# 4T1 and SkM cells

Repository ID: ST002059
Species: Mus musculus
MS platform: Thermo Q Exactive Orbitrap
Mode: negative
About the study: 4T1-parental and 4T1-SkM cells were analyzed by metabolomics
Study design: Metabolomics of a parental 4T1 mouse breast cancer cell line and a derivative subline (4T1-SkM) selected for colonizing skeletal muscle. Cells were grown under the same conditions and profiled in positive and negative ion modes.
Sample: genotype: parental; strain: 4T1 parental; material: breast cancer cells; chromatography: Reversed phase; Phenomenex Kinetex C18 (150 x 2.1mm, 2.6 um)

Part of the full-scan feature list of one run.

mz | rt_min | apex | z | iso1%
186.041 | 3.19 | 1.5e4 | - | -
183.042 | 3.19 | 1.5e4 | - | -
209.058 | 3.19 | 1.5e4 | - | -
144.030 | 3.19 | 1.4e4 | - | -
142.040 | 3.19 | 1.4e4 | - | -
171.030 | 3.19 | 1.4e4 | - | -
175.062 | 3.19 | 1.4e4 | - | -
195.042 | 3.19 | 1.4e4 | - | -
132.030 | 3.19 | 1.3e4 | - | -
161.082 | 3.19 | 1.3e4 | - | -
99.924 | 3.19 | 1.3e4 | - | -
129.032 | 3.19 | 1.2e4 | - | -
138.030 | 3.19 | 1.2e4 | - | -
123.030 | 3.19 | 1.2e4 | - | -
188.057 | 3.19 | 1.1e4 | - | -
198.041 | 3.19 | 1.0e4 | - | -
187.062 | 3.19 | 9.5e3 | - | -
200.057 | 3.19 | 9.4e3 | - | -
205.073 | 3.19 | 9.2e3 | - | -
183.067 | 3.19 | 9.1e3 | - | -
160.025 | 3.19 | 8.8e3 | - | -
194.047 | 3.19 | 8.4e3 | - | -
169.015 | 3.19 | 7.8e3 | - | -
185.082 | 3.19 | 7.0e3 | - | -
189.077 | 3.19 | 5.8e3 | - | -
191.057 | 3.19 | 5.2e3 | - | -
93.019 | 3.19 | 4.6e3 | - | -
204.088 | 3.19 | 4.6e3 | - | -
159.067 | 3.20 | 3.5e4 | - | -
223.073 | 3.20 | 1.4e4 | - | -
225.089 | 3.20 | 1.4e4 | - | -
158.035 | 3.20 | 1.4e4 | - | -
146.071 | 3.20 | 1.1e4 | - | -
174.078 | 3.20 | 1.1e4 | - | -
123.019 | 3.20 | 9.8e3 | - | -
160.051 | 3.20 | 9.0e3 | - | -
185.057 | 3.20 | 8.8e3 | - | -
121.039 | 3.20 | 7.9e3 | - | -
121.014 | 3.20 | 7.2e3 | - | -
212.057 | 3.20 | 6.4e3 | - | -
